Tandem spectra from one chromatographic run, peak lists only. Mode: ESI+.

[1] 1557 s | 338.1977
# top (over 70%)
293.1093
# high (30 to 70%)
91.0578, 84.9626
# mid (10 to 30%)
293.0956, 292.0522, 171.1458
# low (up to 10%)
167.0060, 149.0161, 83.0868, 57.0730

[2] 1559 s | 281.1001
# top (over 70%)
248.9922, 151.0283, 150.0280, 149.0215
# high (30 to 70%)
281.0972, 265.0192, 203.0556, 191.0003, 162.9731
# mid (10 to 30%)
207.0378, 201.8843, 198.8644, 180.9636, 178.9991, 170.8673, 121.0275, 84.9609, 73.0510
# low (up to 10%)
239.9975, 239.8549, 221.8592, 210.1251, 202.9928, 198.9704, 175.9821, 164.9832, 144.8897, 98.9792, 94.0426, 79.0508, 77.0410, 70.9594, 70.9446, 69.0742, 62.9321, 57.0742

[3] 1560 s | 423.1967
# top (over 70%)
423.2006
# mid (10 to 30%)
290.1537, 217.0471
# low (up to 10%)
261.0728, 149.0239

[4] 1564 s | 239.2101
# top (over 70%)
156.8898
# high (30 to 70%)
100.1106
# mid (10 to 30%)
197.9112, 169.9075, 151.8987, 134.8971, 84.9592, 56.9664
# low (up to 10%)
224.0900, 202.9005, 198.0450, 195.0722, 193.0477, 185.9044, 183.0552, 179.0702, 179.0400, 155.0910, 152.9796, 152.0583, 146.0567, 136.9009, 133.0659, 132.9048, 128.9614, 120.0824, 110.9743, 108.0100, 105.0667, 85.1007, 79.0502, 73.0490, 72.9387, 67.0565, 55.9374, 55.0579

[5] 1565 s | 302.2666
# top (over 70%)
302.2701
# high (30 to 70%)
256.2643, 217.0555
# mid (10 to 30%)
261.0434, 240.1004, 230.2478, 201.8837, 170.8634, 161.0052, 141.8625, 84.9595
# low (up to 10%)
284.2561, 267.1957, 257.0921, 245.9809, 235.0698, 204.9445, 188.8856, 170.8775, 169.0395, 168.9551, 160.9901, 127.8827, 127.0093, 126.8721, 116.9933, 111.0154, 111.0050, 73.0314, 71.9557

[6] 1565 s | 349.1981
# top (over 70%)
204.8349, 91.0552
# mid (10 to 30%)
251.8232, 230.8115, 230.8050, 182.9308, 182.0771, 176.9577, 170.9458, 149.0292, 98.9805
# low (up to 10%)
266.8844, 228.9328, 57.0733, 56.9699

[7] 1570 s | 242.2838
# top (over 70%)
242.2816
# mid (10 to 30%)
200.8605, 172.8638, 141.9559, 97.9690, 72.9412, 71.0884, 57.0736, 56.9438
# low (up to 10%)
229.8871, 228.8580, 213.8829, 193.0022, 179.0816, 178.0575, 172.8520, 158.9648, 157.0710, 156.8651, 155.0003, 140.9546, 130.1597, 122.9510, 113.9614, 102.9461, 100.9292, 98.9713, 84.9570, 80.0518, 72.9345, 71.9526, 71.9407, 69.0396, 67.0565, 56.9726, 55.9376

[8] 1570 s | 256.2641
# top (over 70%)
256.2623
# high (30 to 70%)
140.9165
# mid (10 to 30%)
215.0492, 214.9160, 182.0948, 180.0816, 156.8854, 132.9053, 84.9579
# low (up to 10%)
210.1253, 210.1017, 195.9049, 192.0699, 178.9041, 170.9275, 167.0723, 166.0636, 165.0641, 160.9872, 153.0564, 150.9138, 145.0955, 139.0493, 120.0824, 115.0525, 110.0613, 96.9325, 96.9248, 84.9662, 80.0471, 71.9533, 71.0871, 57.0699, 56.9667, 56.9438, 55.9395

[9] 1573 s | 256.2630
# top (over 70%)
256.2608, 140.9184
# mid (10 to 30%)
192.0661, 180.0744, 165.0770, 133.9122, 88.0791, 84.9631, 70.0681
# low (up to 10%)
214.9199, 214.9039, 214.8775, 186.9233, 182.0957, 170.9392, 170.9262, 168.8918, 167.0700, 158.9262, 156.8893, 156.0795, 146.0589, 142.0685, 141.9592, 132.9048, 115.0014, 112.9208, 98.9779, 96.9270, 69.0696, 57.0728, 56.9668, 56.9481, 55.9376, 55.0633

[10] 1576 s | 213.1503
# top (over 70%)
196.0856
# high (30 to 70%)
211.0968, 197.0935, 195.0844, 185.1081, 125.9886, 84.9644
# mid (10 to 30%)
169.0815, 169.0659, 167.0881, 155.0549, 140.0420, 132.9002, 91.0568, 80.0509, 69.0728
# low (up to 10%)
194.0690, 171.8518, 152.0679, 149.0992, 135.0851, 115.0505, 110.9729, 86.1007, 77.0436, 67.9383, 65.0383, 56.0581, 55.0603, 55.0551

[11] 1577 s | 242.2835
# top (over 70%)
242.2868, 141.9574
# high (30 to 70%)
172.8582, 97.9693, 72.9379, 56.9461
# mid (10 to 30%)
200.8589, 190.8767, 172.8699, 165.8986, 100.9432, 84.9626, 71.0892, 57.0734, 55.9370
# low (up to 10%)
224.1141, 200.8725, 158.9629, 154.9987, 154.0636, 136.0723, 130.1540, 122.9580, 121.0578, 113.9594, 112.0377, 102.9461, 100.9313, 98.9688, 95.0839, 84.9561, 84.0447, 81.0731, 81.0356, 80.0515, 53.9419

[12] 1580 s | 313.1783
# top (over 70%)
91.0527
# high (30 to 70%)
295.1659, 230.8928, 225.1212, 221.0876, 186.8989, 184.1271, 156.8950, 149.0230, 128.9599, 97.0665
# mid (10 to 30%)
295.0265, 220.1213, 183.1221, 181.0644, 155.0867, 141.0712, 136.9216, 127.0455, 57.0765
# low (up to 10%)
153.0678, 123.0865

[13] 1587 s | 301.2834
# top (over 70%)
127.0055
# high (30 to 70%)
84.9594
# mid (10 to 30%)
255.1233, 192.0652, 171.8539, 170.8710
# low (up to 10%)
260.8564, 167.9870, 83.0869, 69.0720

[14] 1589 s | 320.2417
# top (over 70%)
185.1148
# mid (10 to 30%)
95.0893, 69.0739
# low (up to 10%)
237.8640, 127.8884, 84.9590, 67.0563, 56.9668

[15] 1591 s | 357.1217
# top (over 70%)
198.0334
# high (30 to 70%)
214.0255
# mid (10 to 30%)
273.0315, 268.9887, 252.9733, 229.0468, 202.9961, 172.9897, 115.0398
# low (up to 10%)
341.0123, 297.8329, 273.0478, 242.0645, 215.0461, 213.0150, 203.0097, 200.0096, 199.0457, 187.9847, 187.9717, 170.9857, 160.9962, 128.9988, 100.9697, 87.0428, 71.0862, 70.9625, 57.0719, 55.9414

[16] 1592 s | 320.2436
# top (over 70%)
185.1179
# mid (10 to 30%)
95.0883, 84.9660
# low (up to 10%)
146.9568, 127.0064, 73.0304

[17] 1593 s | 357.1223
# top (over 70%)
198.0339
# mid (10 to 30%)
273.0396, 240.0750, 219.8535, 172.9882, 142.9780, 126.9851, 115.0406
# low (up to 10%)
297.8306, 214.0324, 203.0103, 202.9958, 87.0500, 87.0446, 73.0487, 56.9418

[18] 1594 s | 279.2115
# top (over 70%)
149.0240
# mid (10 to 30%)
201.0447
# low (up to 10%)
121.0277, 93.0332, 65.0404

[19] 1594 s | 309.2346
# top (over 70%)
165.0903, 127.0088, 91.0525
# high (30 to 70%)
179.0703, 97.9682, 59.0497
# mid (10 to 30%)
95.0870

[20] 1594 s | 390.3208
# top (over 70%)
357.0712, 268.9928
# high (30 to 70%)
267.9956, 266.9997, 252.9687
# mid (10 to 30%)
373.1056, 283.0533, 282.0440, 268.0153, 207.0334, 73.0478
# low (up to 10%)
267.0163, 252.9560, 250.9818, 250.9706, 135.0078

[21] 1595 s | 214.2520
# top (over 70%)
214.2490
# mid (10 to 30%)
197.0860, 184.1120, 90.9015, 84.9597
# low (up to 10%)
196.0899, 186.1083, 178.1030, 168.1061, 166.0730, 138.0885, 132.9050, 131.9316, 131.9192, 113.9611, 99.0468, 95.0493, 83.9342, 81.0694, 77.0430, 72.9443, 72.9358, 69.0714, 57.0746, 57.0691, 56.9702, 55.9451, 53.0450

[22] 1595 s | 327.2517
# top (over 70%)
98.9846
# mid (10 to 30%)
228.0975, 227.0908, 215.0244, 174.9904, 168.0554, 153.0715, 152.0619, 80.9732
# low (up to 10%)
251.0522, 251.0372, 233.0402, 233.0263, 229.1103, 226.8675, 212.8542, 171.0853, 151.0566, 150.0372, 137.0134, 77.0407

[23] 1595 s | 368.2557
# top (over 70%)
327.2227, 149.0170
# high (30 to 70%)
90.9765
# mid (10 to 30%)
204.9302, 101.0595, 90.0956

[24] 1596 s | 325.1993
# top (over 70%)
325.2010
# mid (10 to 30%)
280.1040, 202.0562, 176.9013, 150.0258, 145.0986
# low (up to 10%)
265.8490, 242.7951, 197.0880, 174.8751, 170.9984, 149.0197, 135.1161, 122.0943, 105.0727, 84.9596

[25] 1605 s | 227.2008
# top (over 70%)
211.0277, 194.9972, 185.8812, 149.9070, 84.9603
# high (30 to 70%)
210.1008, 184.0961, 181.0727, 167.8740, 132.9051, 93.0680, 84.0415
# mid (10 to 30%)
209.0976, 173.1369, 157.8893, 152.0594, 150.1169, 132.0642, 118.9169, 116.9979, 107.0588, 98.9752, 95.0630, 84.0855, 81.0719, 79.0553, 77.0436, 74.9332, 71.9551, 70.0627, 56.9675
# low (up to 10%)
149.0886, 135.0833, 72.9377, 70.9459, 55.0582

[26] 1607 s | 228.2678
# top (over 70%)
228.2671
# high (30 to 70%)
145.9272, 67.0566, 56.9428, 55.9351
# mid (10 to 30%)
95.0864, 53.0429
# low (up to 10%)
71.9263, 69.0356, 55.0561

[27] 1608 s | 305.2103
# top (over 70%)
305.2118
# mid (10 to 30%)
160.8611, 143.8564, 127.8636, 84.9633
# low (up to 10%)
133.1026, 71.9521

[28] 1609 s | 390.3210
# top (over 70%)
357.0646
# high (30 to 70%)
268.9928, 252.9691
# mid (10 to 30%)
373.0900, 267.0034, 250.9867, 73.0495
# low (up to 10%)
356.0771, 285.9934, 281.0673, 267.9969, 267.9906, 265.0191, 251.9599, 250.9428, 249.9902, 248.9815, 209.0303, 208.0353, 149.0663, 149.0423, 149.0242, 111.0489, 75.0475, 74.0510

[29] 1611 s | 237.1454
# top (over 70%)
132.9043
# high (30 to 70%)
165.9012, 163.0447, 149.9054, 133.9103
# mid (10 to 30%)
195.9211, 195.9081, 191.0230, 177.9184, 168.9218, 167.9128, 165.0631, 160.9092, 154.8935, 150.9120, 131.0871, 116.0633, 98.9767, 91.0567, 77.0423, 56.9684, 55.9365
# low (up to 10%)
193.1033, 183.9096, 178.9184, 177.9067, 163.0307, 149.0231, 147.0595, 129.0705, 128.0627, 117.0735, 74.9363, 73.0509, 72.9389, 55.0557

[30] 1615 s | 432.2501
# top (over 70%)
387.1971, 331.1313
# high (30 to 70%)
175.0145
# mid (10 to 30%)
231.0797
# low (up to 10%)
432.2485, 331.0988, 275.0662, 227.0485

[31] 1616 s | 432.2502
# top (over 70%)
331.1311
# high (30 to 70%)
387.1947, 175.0148
# mid (10 to 30%)
275.0698
# low (up to 10%)
432.2480, 330.0904, 231.0816, 227.0478, 135.0796, 119.0876, 83.0483

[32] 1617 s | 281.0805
# top (over 70%)
248.9878, 151.0288, 150.0246
# high (30 to 70%)
205.0179, 149.0243, 148.0222
# mid (10 to 30%)
265.0168, 239.9864, 203.0414, 203.0052, 179.0062, 116.0480, 84.9590, 59.9914
# low (up to 10%)
207.0345, 96.9366, 88.0233, 81.0661, 73.0450, 72.0874, 56.9710

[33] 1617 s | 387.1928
# top (over 70%)
331.1313, 175.0143
# mid (10 to 30%)
387.1911
# low (up to 10%)
327.0858, 275.0641, 243.0833, 231.0867, 231.0694, 227.0445, 157.0030, 147.1164, 129.0743, 128.0631, 83.0490

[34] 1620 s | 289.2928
# top (over 70%)
289.2949
# high (30 to 70%)
201.8888
# mid (10 to 30%)
271.2821, 271.2235, 247.8930, 224.9109, 202.8902, 171.1382, 127.8847, 111.8925, 84.9618, 56.9677
# low (up to 10%)
271.1561, 229.8593, 228.2105, 219.8983, 189.1203, 189.0232, 188.9883, 178.9013, 173.9638, 160.9910, 160.9460, 157.8944, 156.8925, 143.8804, 140.9873, 140.9178, 132.8899, 128.8998, 128.8914, 109.1034, 107.0897, 74.9298, 73.0317, 55.9345

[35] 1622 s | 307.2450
# top (over 70%)
82.9893
# high (30 to 70%)
219.8617, 205.0784, 140.9086, 113.8714, 84.9597
# mid (10 to 30%)
247.8336, 220.8574, 192.9718, 184.9389, 172.8729, 149.9747, 146.8690, 140.9841, 131.9734, 112.9905, 110.9756, 71.0877, 56.9684
# low (up to 10%)
158.9613, 98.9765, 59.0503

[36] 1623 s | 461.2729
# top (over 70%)
416.2098, 119.0851
# high (30 to 70%)
135.0792, 120.0896
# mid (10 to 30%)
461.2753, 416.2305, 416.1865, 403.1096, 222.9888, 136.0834
# low (up to 10%)
413.0778, 263.1213, 261.8934, 217.0501, 214.9128, 198.0342, 184.8786, 107.0917, 92.0579, 82.0367, 81.0357

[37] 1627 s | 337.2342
# top (over 70%)
337.2298
# low (up to 10%)
140.9187, 72.9371

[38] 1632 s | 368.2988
# top (over 70%)
236.0922, 172.8646, 101.0590
# high (30 to 70%)
368.2940, 351.2786, 279.0896, 194.1215, 149.0230, 145.1228, 136.9316, 133.0823, 105.0315, 101.0997, 89.0636, 89.0582, 57.0691
# mid (10 to 30%)
327.2084, 327.1433, 266.9133, 253.0801, 243.9665, 199.9624, 193.9642, 165.9747, 135.0464, 121.1053, 90.0949, 77.0337, 71.0880
# low (up to 10%)
73.0627, 72.9371, 59.0482

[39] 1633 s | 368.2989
# top (over 70%)
279.0889, 101.0605, 89.0609
# high (30 to 70%)
244.8789, 149.0268, 133.0875, 90.0945
# mid (10 to 30%)
351.2667, 327.2161, 327.0579, 295.2134, 258.0084, 220.8791, 201.8858, 201.0475, 194.1147, 165.9848, 145.1195, 135.0088, 111.0497, 109.0990, 71.0833, 59.0539
# low (up to 10%)
172.8619, 143.9521, 133.0986, 72.0791, 57.0747

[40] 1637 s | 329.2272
# top (over 70%)
98.9845
# high (30 to 70%)
329.2270
# mid (10 to 30%)
80.9742
# low (up to 10%)
251.9341, 217.0906, 176.9888, 174.9914, 172.8633

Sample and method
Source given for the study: vinegar
Instrument: Agilent 5977B,  TripleTOF5600
Material: commercial vinegar
Title: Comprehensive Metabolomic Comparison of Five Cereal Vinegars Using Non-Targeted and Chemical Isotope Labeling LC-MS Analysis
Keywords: GC-MS, LC-MS
Accession: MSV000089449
